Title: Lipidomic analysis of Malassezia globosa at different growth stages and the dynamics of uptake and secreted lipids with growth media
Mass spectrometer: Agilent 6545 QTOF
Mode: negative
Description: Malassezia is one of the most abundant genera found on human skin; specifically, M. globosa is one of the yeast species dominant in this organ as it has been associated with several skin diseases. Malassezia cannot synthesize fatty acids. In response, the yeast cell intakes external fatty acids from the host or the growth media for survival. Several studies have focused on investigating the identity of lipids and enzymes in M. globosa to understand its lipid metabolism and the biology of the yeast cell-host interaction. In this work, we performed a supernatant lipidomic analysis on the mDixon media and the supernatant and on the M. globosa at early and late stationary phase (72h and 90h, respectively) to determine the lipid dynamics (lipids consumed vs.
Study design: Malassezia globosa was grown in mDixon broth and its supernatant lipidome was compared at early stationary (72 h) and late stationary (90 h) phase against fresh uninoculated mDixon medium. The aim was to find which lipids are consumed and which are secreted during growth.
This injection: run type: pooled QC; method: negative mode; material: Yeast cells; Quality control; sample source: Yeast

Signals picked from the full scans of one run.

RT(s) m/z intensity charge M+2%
1484 453.291 5.6e3 - -
1484 486.314 4.8e3 - -
1484 487.311 1.0e4 - -
1485 729.618 4.4e3 - -
1489 746.616 3.6e3 - -
1492 130.996 1.4e4 - -
1496 130.017 3.8e3 - -
1498 1033.988 1.2e5 - -
1498 1035.992 4.7e3 - -
1499 277.055 3.8e3 - -
1502 105.017 5.0e3 - -
1518 1034.990 2.3e4 - -
1519 204.056 3.6e3 - -
1526 205.053 1.2e4 - -
1564 112.986 1.2e4 - -
1574 1033.988 1.2e5 - -
1602 729.618 3.3e3 1 -
1609 445.318 3.6e3 - -
1610 459.315 4.2e3 - -
1615 755.625 3.4e3 - -
1615 325.185 3.6e3 1 -
1618 485.317 4.6e3 - -
1618 487.311 7.1e4 - -
1619 486.313 3.3e4 - -
1620 488.313 2.2e4 1 -
1620 115.921 6.3e3 - -
1621 132.923 5.4e3 - -
1621 487.354 3.3e3 - -
1622 417.323 3.3e3 - -
1626 460.314 6.3e3 - -
1627 515.323 7.9e3 - -
1627 462.314 3.4e3 - -
1627 514.326 4.8e3 - -
1628 516.324 3.3e3 - -
1630 461.311 1.2e4 - -
1636 130.017 4.6e3 - -
1637 104.997 6.7e3 - -
1640 158.012 7.4e3 - -
1641 132.013 4.8e3 - -
1641 159.009 1.0e4 - -
1641 205.014 3.9e3 - -
1644 204.017 3.4e3 - -
1650 131.014 6.0e3 - -
1652 133.009 5.8e3 - -
1663 125.900 3.8e3 - -
1680 968.005 3.7e3 - -
1705 135.005 4.2e3 - -
1724 1033.988 7.3e4 - -
1806 1033.988 8.8e4 - -
